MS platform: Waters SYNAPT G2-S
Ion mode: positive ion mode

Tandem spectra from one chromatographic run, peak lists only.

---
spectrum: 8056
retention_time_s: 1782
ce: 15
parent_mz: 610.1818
masses: [355.0729, 267.0008, 356.0707, 281.0511, 355.0643, 400.9864, 222.0888, 221.0811, 357.0649, 221.0876, 326.9685, 446.8861, 443.1696, 415.0407, 356.0848, 562.1964, 176.8633, 250.9661, 283.2703, 283.0542, 453.2697, 452.6798, 266.9920, 356.4162, 463.9394, 117.0671, 147.0667, 382.8881, 283.2567, 149.0420, 382.6530, 416.0355, 73.0485, 402.9841, 268.0001, 499.2387]
heights: [1000, 709, 629, 542, 505, 469, 377, 352, 325, 266, 187, 169, 152, 150, 147, 145, 132, 132, 130, 128, 127, 123, 121, 118, 118, 116, 112, 105, 103, 100, 100, 100, 99, 98, 96, 96]

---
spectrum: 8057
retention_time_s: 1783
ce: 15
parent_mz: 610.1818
masses: [355.0685, 266.9995, 221.0854, 356.0746, 147.0666, 281.0488, 357.0638, 326.9632, 267.9996, 357.0750, 268.9982, 268.9900, 402.9792, 468.3510, 400.9899, 512.5152, 281.0566, 283.2628, 250.9653, 387.1161, 505.3367, 282.0495, 268.9772, 384.9568, 285.2710, 400.9814, 605.5435, 359.0699, 73.0460, 186.1217, 299.0581, 565.3200, 258.2927, 500.2386, 311.3026, 222.0881]
heights: [1000, 501, 360, 301, 235, 192, 151, 135, 129, 103, 84, 83, 73, 71, 69, 65, 61, 60, 59, 49, 49, 47, 46, 45, 43, 42, 41, 40, 40, 39, 39, 39, 38, 38, 37, 36]

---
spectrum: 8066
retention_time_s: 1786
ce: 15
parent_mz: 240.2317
masses: [220.1619, 154.8944, 72.0877, 91.0575, 142.9215, 178.9157, 199.1160, 70.9504, 217.2608, 76.8757, 69.0562, 140.0474, 192.9819, 73.0442, 123.1480, 180.8581, 92.1180, 240.2346, 191.2371, 169.1021, 185.0382, 231.0409, 118.8406, 109.1000, 64.9708, 109.9689, 126.1339, 143.0878, 158.9002, 170.0285, 109.0506, 86.1127, 92.9678, 113.1137, 151.8279, 220.7738]
heights: [1000, 944, 834, 815, 815, 778, 778, 759, 722, 667, 629, 629, 629, 593, 574, 574, 573, 538, 500, 481, 444, 370, 352, 315, 296, 296, 296, 296, 296, 296, 289, 278, 278, 278, 278, 278]

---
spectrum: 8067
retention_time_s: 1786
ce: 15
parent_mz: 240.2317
masses: [112.9391, 163.0861, 240.2294, 200.8354, 78.9765, 109.1021, 168.1372, 192.0387, 147.9355, 180.1759, 74.0845, 166.0749, 120.9835, 211.0518, 216.0095, 235.9561]
heights: [1000, 644, 603, 575, 479, 411, 397, 397, 384, 329, 325, 301, 274, 233, 219, 205]

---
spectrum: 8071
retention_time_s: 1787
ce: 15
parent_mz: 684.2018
masses: [341.0188, 266.9973, 147.0662, 429.0887, 221.0859, 355.0699, 430.0854, 281.0464, 342.0199, 342.0113, 318.2172, 356.0697, 431.0846, 324.9836, 207.0325, 343.0108, 172.1784, 399.4030, 73.0478, 630.4492, 609.7065, 649.1301, 295.1004, 276.1044, 245.1593, 419.3394, 109.9045, 531.8101, 268.9957, 303.7936, 376.9821, 383.3157, 440.4042, 441.3857, 317.2090, 517.2042]
heights: [1000, 558, 436, 436, 382, 376, 302, 266, 261, 226, 225, 197, 178, 177, 167, 158, 142, 141, 134, 130, 128, 128, 126, 116, 114, 110, 103, 101, 98, 98, 96, 93, 93, 91, 90, 85]

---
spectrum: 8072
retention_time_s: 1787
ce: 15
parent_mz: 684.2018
masses: [341.0128, 341.0226, 317.2099, 207.0332, 429.0880, 221.0877, 342.0164, 281.0532, 355.0667, 430.0892, 282.0553, 456.3589, 267.0016, 147.0660, 343.0114, 431.0813, 684.1954, 266.9915, 627.3472, 430.1011, 400.9822, 149.0491, 631.7114, 267.9984, 393.1924, 369.0862, 431.0977, 356.0631, 148.0648, 324.9811, 659.1682, 603.2617, 283.0496, 340.0419, 506.4127, 221.0810]
heights: [1000, 683, 605, 556, 418, 392, 351, 328, 325, 309, 272, 265, 230, 229, 226, 225, 224, 221, 218, 178, 170, 164, 159, 152, 149, 146, 144, 136, 134, 131, 131, 129, 126, 126, 121, 118]

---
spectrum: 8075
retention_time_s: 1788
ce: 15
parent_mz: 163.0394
masses: [101.8543, 104.8697, 131.8931, 121.0104, 131.1370, 69.9325, 130.0538, 122.0705, 124.0327, 113.8820, 119.8544, 147.9186, 138.0614, 89.0190, 130.0994, 89.9081, 77.0388, 157.9718, 86.9517, 136.1532, 74.0420, 65.0127, 145.9403, 104.8783, 139.0492, 150.0549, 53.9146, 141.8253]
heights: [1000, 790, 719, 649, 614, 578, 562, 544, 509, 474, 456, 456, 438, 404, 404, 367, 333, 333, 316, 316, 298, 294, 281, 263, 263, 263, 246, 246]

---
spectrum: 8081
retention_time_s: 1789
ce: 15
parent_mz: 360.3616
masses: [360.3649, 182.7957, 109.0211, 202.8904, 89.1161, 268.3008, 328.0027, 270.3064, 215.1118, 60.9756, 163.0476, 161.0301, 343.2651, 177.1307, 277.3310, 79.0577, 338.9796, 355.1094, 325.9904, 269.3071, 329.0386, 84.9960, 91.0576, 299.1716, 346.9164, 317.7629, 76.0042, 100.0339, 114.0622, 203.9602, 108.9708, 323.8865, 105.0350, 336.9252, 164.1526, 325.6655]
heights: [1000, 465, 414, 363, 335, 335, 335, 318, 301, 283, 267, 261, 255, 227, 227, 215, 215, 204, 198, 193, 193, 182, 178, 176, 176, 170, 164, 164, 164, 164, 159, 159, 153, 153, 147, 147]

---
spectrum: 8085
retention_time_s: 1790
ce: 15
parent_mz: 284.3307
masses: [284.3303, 129.0732, 166.0888, 178.9688, 117.1135, 269.2901, 234.2196, 105.8699, 244.8897, 221.0082, 240.2326, 180.9805]
heights: [1000, 33, 32, 32, 28, 19, 17, 17, 16, 15, 14, 13]

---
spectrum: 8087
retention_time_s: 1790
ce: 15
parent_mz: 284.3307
masses: [284.3293, 178.9236, 240.2309, 252.1349, 60.0841, 109.0081, 276.9496, 170.9238, 247.2959, 50.9375, 194.0245]
heights: [1000, 37, 35, 34, 31, 31, 31, 21, 19, 17, 17]

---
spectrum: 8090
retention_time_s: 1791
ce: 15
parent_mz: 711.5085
masses: [711.5082, 625.9713, 105.1090, 293.9657, 370.9492, 464.9567, 594.0858, 201.1322, 555.7839, 313.1153, 592.5737, 273.8675, 480.4418, 600.1202, 360.8509, 532.1899, 153.0880, 290.0582, 347.2421, 428.1862, 611.8768, 616.2786, 88.9573, 72.8818, 95.0902, 265.9135, 391.9983, 423.1074, 661.7783, 685.3336, 451.2961, 419.5142, 300.9862, 557.9592, 547.9496, 677.7510]
heights: [1000, 807, 378, 324, 324, 301, 239, 232, 220, 216, 216, 208, 205, 205, 201, 197, 191, 185, 182, 182, 182, 182, 177, 174, 170, 170, 166, 166, 166, 166, 162, 158, 154, 154, 151, 151]

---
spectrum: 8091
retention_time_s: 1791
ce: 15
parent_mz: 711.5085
masses: [711.5123, 690.8737, 535.2141, 316.6672, 643.1262, 153.0917, 444.1684, 553.2509, 543.7574, 243.1798, 369.3583, 60.8972, 191.1049, 567.4612, 653.7654, 138.0983, 412.3471, 680.2964, 398.3737, 537.0103, 155.9101, 323.2238, 496.7271, 669.0172, 238.1952, 457.3641, 511.4721, 314.2431, 549.1470, 616.9190, 709.1433, 218.1219, 231.9840, 523.2485, 137.1369, 232.2184]
heights: [1000, 469, 427, 380, 380, 362, 338, 320, 297, 273, 267, 249, 249, 249, 237, 220, 208, 208, 202, 202, 196, 184, 184, 184, 178, 172, 172, 166, 166, 166, 166, 160, 160, 160, 154, 154]

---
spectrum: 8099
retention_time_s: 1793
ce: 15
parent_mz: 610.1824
masses: [355.0697, 266.9951, 281.0492, 221.0836, 356.0679, 281.0558, 267.0049, 267.9984, 400.9809, 73.0481, 147.0673, 250.9675, 326.9643, 222.0881, 401.9883, 282.0489, 223.0782, 499.2392, 433.4738, 369.6938, 149.0635, 357.0730, 415.0354, 463.8348, 116.1233, 503.7254, 282.0569, 402.9753, 303.9521, 381.8347, 366.2828, 197.2528, 374.6836, 439.4119, 265.0202, 357.0600]
heights: [1000, 606, 578, 501, 481, 413, 390, 343, 240, 217, 209, 204, 199, 167, 156, 153, 146, 143, 133, 132, 130, 123, 110, 110, 108, 105, 93, 93, 93, 93, 91, 89, 89, 88, 86, 86]

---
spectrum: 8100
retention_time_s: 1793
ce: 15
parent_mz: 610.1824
masses: [355.0703, 221.0833, 266.9955, 281.0496, 357.0673, 356.0677, 267.9977, 267.0017, 400.9858, 282.0501, 147.0647, 281.0595, 326.9644, 223.0795, 499.2329, 149.0449, 238.0817, 416.0346, 73.0475, 415.0259, 594.5162, 133.1038, 283.0560, 353.6739, 289.1296, 402.9829, 221.9530, 534.9127, 414.3148, 245.9518, 417.0270, 140.9127, 338.3462, 400.9757, 216.1625, 249.1819]
heights: [1000, 478, 375, 357, 270, 246, 244, 216, 196, 166, 139, 129, 115, 110, 88, 83, 82, 80, 73, 68, 64, 59, 58, 55, 49, 49, 48, 48, 47, 45, 45, 44, 43, 43, 42, 42]

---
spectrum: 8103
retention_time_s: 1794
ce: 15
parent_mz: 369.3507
masses: [268.2637, 268.2584, 257.9111, 369.3484, 176.1412, 76.9925, 120.0387, 323.2092, 186.9709, 277.1397, 145.0999, 211.9292, 347.3561, 222.9281, 151.8774, 361.9049, 266.8596, 201.1637, 341.0159, 105.0697, 147.1153, 151.8166, 229.1781, 319.0775, 312.2287, 106.0713, 164.9445, 209.2385, 337.1151, 172.1912, 193.0061, 56.0178, 209.0953, 229.1916, 107.9494, 300.3448]
heights: [1000, 707, 574, 517, 444, 436, 396, 396, 389, 369, 348, 341, 321, 314, 307, 307, 294, 280, 280, 266, 266, 266, 266, 266, 260, 232, 232, 225, 225, 219, 219, 212, 212, 212, 191, 191]

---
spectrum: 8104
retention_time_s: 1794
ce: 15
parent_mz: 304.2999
masses: [304.2966, 220.8942, 200.1152, 86.1136, 91.0547, 278.1010, 128.0608, 134.0887, 220.0850, 291.3001, 243.2433, 198.1100, 201.9612, 219.1395, 65.0133, 229.1019, 194.9767, 276.2040, 193.0653, 109.0769, 188.9282, 130.9094]
heights: [1000, 857, 698, 571, 556, 540, 476, 444, 444, 413, 381, 365, 349, 349, 333, 333, 302, 302, 286, 254, 254, 222]

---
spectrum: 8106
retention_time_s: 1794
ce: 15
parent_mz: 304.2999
masses: [212.2389, 148.0379, 286.1780, 166.8800, 172.0734, 259.2463, 189.1242, 174.1089, 238.9282, 114.0588, 212.2297, 163.1474, 233.0351, 304.3008, 272.1044, 134.0347, 159.0663, 289.0820, 65.0380, 118.0898, 237.2477, 100.9292, 191.1512, 162.8922]
heights: [1000, 317, 276, 270, 263, 263, 222, 209, 195, 175, 172, 162, 155, 155, 148, 133, 128, 121, 115, 115, 114, 101, 101, 94]

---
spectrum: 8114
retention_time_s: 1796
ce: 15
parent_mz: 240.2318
masses: [156.0985, 183.0251, 207.0273, 219.0605, 181.8044, 151.8925, 61.0673, 205.7900, 154.9454, 231.2283, 186.0136, 165.0680, 186.1499, 223.8509, 126.9156, 133.0876, 196.0818, 138.0964, 193.7872, 240.2327, 211.0110, 128.0780, 197.0409, 208.0676, 155.9221, 207.1080, 105.0350, 184.8488]
heights: [1000, 961, 750, 635, 615, 596, 558, 558, 539, 539, 519, 500, 500, 500, 481, 461, 442, 423, 404, 404, 385, 381, 365, 365, 327, 327, 289, 289]

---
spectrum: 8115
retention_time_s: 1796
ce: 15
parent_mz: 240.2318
masses: [240.2355, 103.9470, 187.0348, 145.0514, 192.0054, 171.1060, 94.0309, 145.9977, 229.8599, 165.1260, 164.0434]
heights: [1000, 228, 200, 157, 157, 150, 143, 133, 114, 107, 100]

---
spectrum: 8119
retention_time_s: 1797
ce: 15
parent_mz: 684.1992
masses: [341.0189, 684.1973, 341.0113, 355.0703, 221.0852, 342.0177, 266.9984, 281.0503, 343.0144, 207.0332, 429.0909, 317.2136, 466.3963, 215.8723, 315.8297, 400.9799, 147.0662, 461.8588, 366.9436, 324.9870, 579.5266, 282.0518, 81.8712, 205.8780, 541.4230, 380.4161, 475.7192, 515.1909, 488.1041, 339.0414, 607.3912, 243.1978, 283.0515, 447.6891, 139.8249, 615.3238]
heights: [1000, 497, 445, 440, 393, 334, 327, 258, 256, 244, 219, 161, 160, 158, 156, 156, 151, 147, 144, 118, 118, 116, 114, 114, 112, 111, 109, 107, 105, 104, 102, 100, 100, 100, 98, 98]

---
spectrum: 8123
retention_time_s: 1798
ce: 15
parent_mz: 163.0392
masses: [121.0787, 142.0146, 145.8279, 92.9822, 136.8555, 55.0475, 135.0487, 95.8626, 77.0403, 91.9467, 61.0548, 77.9024, 74.0487, 83.0012, 89.8676, 133.0889, 93.1234, 79.8689, 109.9082, 159.9820]
heights: [1000, 816, 694, 668, 653, 633, 628, 612, 592, 571, 490, 469, 468, 367, 326, 326, 323, 306, 306, 286]

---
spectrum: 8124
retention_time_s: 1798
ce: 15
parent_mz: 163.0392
masses: [163.0386, 133.0801, 90.0479, 151.0536, 135.0450, 117.0465]
heights: [1000, 543, 500, 478, 348, 304]

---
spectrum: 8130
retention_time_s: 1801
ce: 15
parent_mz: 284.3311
masses: [284.3300, 192.0945, 115.9909, 146.9556, 147.0269, 200.0960, 146.8521, 224.1339, 209.0574, 197.1262, 254.9846, 256.0606, 206.9934, 226.0028, 268.8313, 170.0642, 274.2178, 182.0886, 208.0842, 207.1804, 229.0720, 240.2342, 237.1367, 164.1461, 197.8752]
heights: [1000, 41, 40, 34, 31, 31, 24, 24, 23, 22, 22, 22, 19, 18, 18, 16, 16, 15, 15, 13, 13, 13, 12, 12, 12]

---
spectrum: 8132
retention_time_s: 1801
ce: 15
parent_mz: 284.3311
masses: [284.3316, 253.0631, 240.2316, 139.0865, 216.9272, 267.0866, 105.0695, 121.0105, 161.0967, 268.2957, 268.0042, 149.0718, 184.1709, 155.0601, 185.0965, 200.9192, 232.0312, 158.0749, 239.0563, 198.0952, 116.0626, 154.8709]
heights: [1000, 38, 35, 26, 25, 25, 21, 21, 21, 19, 18, 16, 15, 13, 13, 13, 12, 11, 10, 9, 9, 9]

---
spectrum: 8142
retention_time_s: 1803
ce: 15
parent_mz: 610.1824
masses: [355.0685, 266.9992, 221.0850, 357.0664, 281.0487, 400.9809, 147.0663, 356.0675, 281.0573, 610.1740, 356.0793, 282.0537, 337.8588, 513.0035, 268.0021, 402.9867, 570.0242, 149.0455, 410.7096, 415.0399, 274.9074, 222.0870, 282.2726, 283.2674, 523.4711, 327.9620, 380.2372, 470.0391, 371.0967, 422.7213, 422.9851, 433.7354, 565.6635, 179.1693, 94.1309, 358.0695]
heights: [1000, 710, 612, 460, 302, 277, 260, 229, 207, 172, 156, 144, 141, 141, 140, 132, 132, 122, 121, 119, 111, 110, 99, 97, 97, 92, 91, 91, 85, 85, 83, 83, 83, 80, 77, 76]

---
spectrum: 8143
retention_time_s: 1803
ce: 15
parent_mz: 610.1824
masses: [355.0682, 267.0021, 356.0729, 267.9983, 221.0821, 281.0533, 147.0665, 221.0883, 400.9807, 355.0756, 73.0471, 357.0689, 266.0184, 268.9947, 384.9499, 282.0514, 610.1895, 265.0204, 326.9714, 371.1074, 415.0348, 294.0810, 282.0571, 446.8855, 328.9601, 149.0455, 250.9663, 586.2495, 327.9697, 357.0551, 223.0805, 285.0110, 403.9917, 281.0462, 158.8725, 289.1205]
heights: [1000, 895, 655, 525, 513, 485, 423, 353, 335, 318, 277, 275, 219, 212, 208, 185, 179, 173, 147, 129, 119, 117, 113, 110, 108, 106, 104, 98, 96, 94, 92, 92, 91, 89, 89, 89]

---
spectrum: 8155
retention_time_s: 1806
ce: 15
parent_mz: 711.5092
masses: [711.5027, 617.9727, 611.6108, 177.0942, 153.0930, 313.7268, 161.1357, 498.2417, 243.9337, 565.5522, 284.3258, 325.7354, 676.2501, 123.1189, 675.5726, 439.3387, 358.1390, 659.4614, 685.8151, 341.1084, 646.4227, 147.1182, 189.1644, 654.4511, 674.8640, 356.8827, 383.2959, 339.2975, 369.3595, 69.0675, 482.0638, 494.9711, 601.2394, 135.0819, 201.1279, 537.9835]
heights: [1000, 436, 431, 425, 414, 408, 397, 374, 368, 351, 317, 317, 317, 313, 312, 300, 289, 283, 283, 272, 266, 261, 255, 249, 249, 244, 244, 238, 238, 233, 227, 227, 227, 221, 221, 221]

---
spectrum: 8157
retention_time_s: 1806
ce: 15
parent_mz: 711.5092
masses: [711.5175, 711.4996, 175.1506, 138.0691, 472.8425, 153.0912, 175.0630, 219.2169, 559.0453, 676.5670, 265.2509, 522.0716, 433.3010, 457.3595, 617.8315, 95.0834, 248.1366, 457.1215, 205.1242, 420.3386, 286.8718, 674.4850, 421.4939, 674.0220, 100.9476, 539.4340, 663.8233, 675.5568, 247.2412, 191.1064, 296.1854, 475.5411, 693.5685, 440.3469, 411.3406, 495.4472]
heights: [1000, 945, 510, 379, 371, 364, 364, 364, 364, 364, 335, 328, 320, 320, 313, 299, 299, 291, 284, 277, 262, 262, 248, 240, 233, 233, 233, 226, 218, 215, 211, 204, 189, 182, 175, 175]

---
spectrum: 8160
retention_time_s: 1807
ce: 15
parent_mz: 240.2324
masses: [240.2350, 174.0572, 122.0584, 90.1071, 132.0545, 201.0453, 92.1003, 221.0903, 142.0532, 231.7825, 206.8338, 87.1163, 95.0847, 195.9839, 159.0571, 216.0524, 181.8844, 66.0141, 192.9819, 91.0035, 141.8995, 112.9394, 198.2329, 171.0324, 93.9652, 109.8899, 97.0338, 115.1063, 219.9071, 227.2650, 61.9853, 84.9589, 129.0692, 98.8672]
heights: [1000, 658, 592, 410, 358, 358, 336, 271, 263, 241, 234, 221, 219, 219, 212, 212, 198, 190, 190, 183, 161, 154, 154, 146, 139, 139, 138, 132, 132, 124, 117, 117, 117, 110]

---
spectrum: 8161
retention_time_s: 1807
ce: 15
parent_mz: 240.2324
masses: [240.2327, 109.1051, 192.9301, 209.0939, 72.0832, 104.0497, 81.0716, 190.9984, 194.0150, 115.0536, 85.0285, 162.9771, 173.1533, 147.1197, 170.0913, 223.1239, 131.1087]
heights: [1000, 287, 233, 173, 168, 151, 135, 135, 135, 119, 108, 108, 103, 97, 87, 87, 81]

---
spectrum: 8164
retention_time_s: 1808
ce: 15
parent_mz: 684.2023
masses: [341.0152, 355.0675, 267.0000, 207.0299, 221.0856, 429.0847, 147.0687, 317.2079, 342.0215, 430.0921, 429.0963, 149.0442, 356.0727, 324.9875, 400.9840, 431.0921, 430.0804, 343.0145, 325.9854, 368.3794, 281.0522, 432.2124, 269.9770, 429.0554, 650.9429, 441.0099, 153.0911, 333.7012, 684.1940, 400.9738, 192.9843, 385.3255, 432.0662, 183.0131, 222.0806, 73.0464]
heights: [1000, 541, 428, 418, 405, 375, 302, 286, 284, 259, 242, 206, 205, 199, 184, 183, 152, 136, 130, 121, 118, 108, 103, 103, 103, 101, 97, 97, 93, 92, 88, 84, 84, 82, 80, 80]

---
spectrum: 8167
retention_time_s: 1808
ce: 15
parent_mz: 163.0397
masses: [163.0393, 134.0323, 77.0395, 121.0273]
heights: [1000, 917, 778, 778]

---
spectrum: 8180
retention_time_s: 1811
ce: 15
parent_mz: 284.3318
masses: [284.3320, 163.8942, 165.0612, 224.2336, 167.1723, 239.0487, 252.1622, 130.9691, 115.0532, 197.0962, 192.8759, 257.9912, 144.1369, 270.1291, 186.1070, 90.9006, 191.0738, 142.1618, 222.9429, 253.9910, 229.1476, 169.0767, 158.1043, 181.0606]
heights: [1000, 67, 55, 46, 44, 35, 34, 33, 30, 30, 29, 28, 26, 26, 23, 22, 21, 20, 19, 19, 18, 17, 14, 14]

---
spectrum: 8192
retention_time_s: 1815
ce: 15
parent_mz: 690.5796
masses: [177.0910, 191.1071, 135.1165, 149.1326, 153.0934, 179.1072, 95.0850, 187.1117, 492.4445, 135.0821, 161.0962, 674.5682, 219.1384, 243.1748, 151.0727, 205.1229, 159.0818, 119.0815, 203.1479, 95.0883, 149.0985, 151.0764, 673.5626, 161.1306, 250.1740, 337.2959, 320.0356, 86.0888, 324.2264, 210.0128, 200.1094, 175.1119, 269.1870, 188.9948, 123.1152, 189.1648]
heights: [1000, 820, 471, 348, 307, 273, 267, 252, 244, 243, 200, 200, 184, 182, 181, 178, 177, 171, 171, 159, 151, 151, 150, 149, 149, 145, 143, 141, 141, 138, 130, 125, 123, 121, 119, 119]

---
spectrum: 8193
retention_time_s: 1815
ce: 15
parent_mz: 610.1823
masses: [266.9991, 355.0653, 355.0722, 221.0844, 356.0673, 400.9798, 281.0495, 357.0614, 267.9966, 281.0420, 282.0531, 281.0594, 73.0478, 147.0642, 326.9666, 265.0213, 268.0028, 268.9839, 283.0482, 369.2746, 149.0478, 576.5826, 401.9795, 357.8971, 483.3714, 354.2731, 610.1832, 222.0822, 251.9678, 340.8759, 446.7066, 149.1165, 537.4858, 357.0713, 339.0405, 384.9508]
heights: [1000, 938, 559, 533, 446, 292, 239, 227, 226, 213, 205, 159, 155, 155, 152, 134, 129, 129, 115, 114, 113, 107, 105, 105, 101, 85, 85, 81, 81, 81, 81, 77, 77, 77, 75, 74]

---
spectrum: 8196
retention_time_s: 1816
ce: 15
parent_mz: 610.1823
masses: [355.0687, 266.9977, 356.0676, 221.0814, 281.0491, 221.0884, 400.9805, 282.0550, 326.9652, 357.0654, 281.0552, 268.9954, 358.0668, 149.0420, 500.2413, 400.9899, 222.0875, 610.1766, 401.9868, 147.0672, 73.0442, 207.0279, 223.0863, 73.0479, 250.9697, 268.0011, 359.0691, 593.6118, 490.0529, 283.0433, 299.0583, 381.3856, 574.6761, 223.0611, 458.2268, 492.2222]
heights: [1000, 608, 376, 339, 285, 228, 201, 200, 162, 161, 151, 145, 136, 127, 121, 120, 117, 100, 88, 77, 77, 77, 76, 74, 74, 64, 53, 53, 50, 48, 47, 47, 47, 45, 44, 44]

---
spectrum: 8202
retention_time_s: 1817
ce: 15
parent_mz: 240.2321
masses: [240.2336, 175.1620, 210.8532, 181.0162, 121.1034, 163.0473, 94.0792, 149.9965, 164.9281, 209.0099, 147.1329, 102.0263, 120.8687, 91.0551, 119.9239, 147.9745, 164.8701, 229.0256, 60.9492, 94.8886, 101.0047, 148.8671, 149.8260, 198.0898, 130.1491, 77.9698, 221.1931, 108.0715, 53.9346, 96.0845, 95.0853, 169.1533, 100.0791, 112.9639, 129.9285, 187.1307]
heights: [1000, 878, 600, 433, 422, 422, 411, 411, 355, 355, 344, 333, 332, 300, 300, 300, 289, 289, 278, 278, 253, 244, 244, 244, 243, 222, 222, 219, 211, 209, 200, 198, 189, 178, 178, 178]

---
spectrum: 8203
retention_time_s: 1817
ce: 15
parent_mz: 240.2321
masses: [237.9417, 240.2298, 168.0686, 165.0528, 169.0561, 209.0312, 105.0694, 145.1040, 97.1048, 229.1436, 175.0850]
heights: [1000, 461, 459, 398, 337, 337, 316, 316, 232, 224, 194]

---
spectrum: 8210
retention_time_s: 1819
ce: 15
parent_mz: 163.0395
masses: [54.0659, 86.9098, 101.0771, 64.0330, 68.9024, 104.9412, 115.0771, 108.0466, 136.9143, 111.1073, 71.9683, 78.9940, 56.9303, 105.8659, 137.1067, 124.8584, 71.9077, 128.9795, 82.0919, 93.8682, 76.9647, 75.0375, 106.1098, 154.9528]
heights: [1000, 846, 815, 769, 723, 615, 508, 429, 400, 369, 354, 338, 308, 308, 308, 302, 292, 292, 277, 261, 246, 231, 231, 231]

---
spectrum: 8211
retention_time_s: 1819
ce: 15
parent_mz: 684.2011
masses: [341.0179, 342.0157, 429.0898, 684.2041, 207.0354, 343.0153, 266.9976, 281.0520, 221.0825, 355.0730, 221.0882, 147.0674, 149.0455, 429.0788, 317.2129, 430.0863, 357.0649, 73.0461, 268.0006, 443.6986, 207.0283, 355.0642, 359.0279, 401.9947, 430.0950, 324.9846, 359.1650, 343.7039, 596.4355, 282.0441, 400.9914, 431.0851, 672.5063, 400.9811, 299.0596, 484.7788]
heights: [1000, 818, 569, 507, 500, 479, 387, 360, 349, 348, 307, 268, 268, 264, 240, 239, 234, 206, 196, 196, 188, 182, 182, 182, 166, 161, 161, 158, 158, 152, 147, 143, 143, 142, 140, 137]
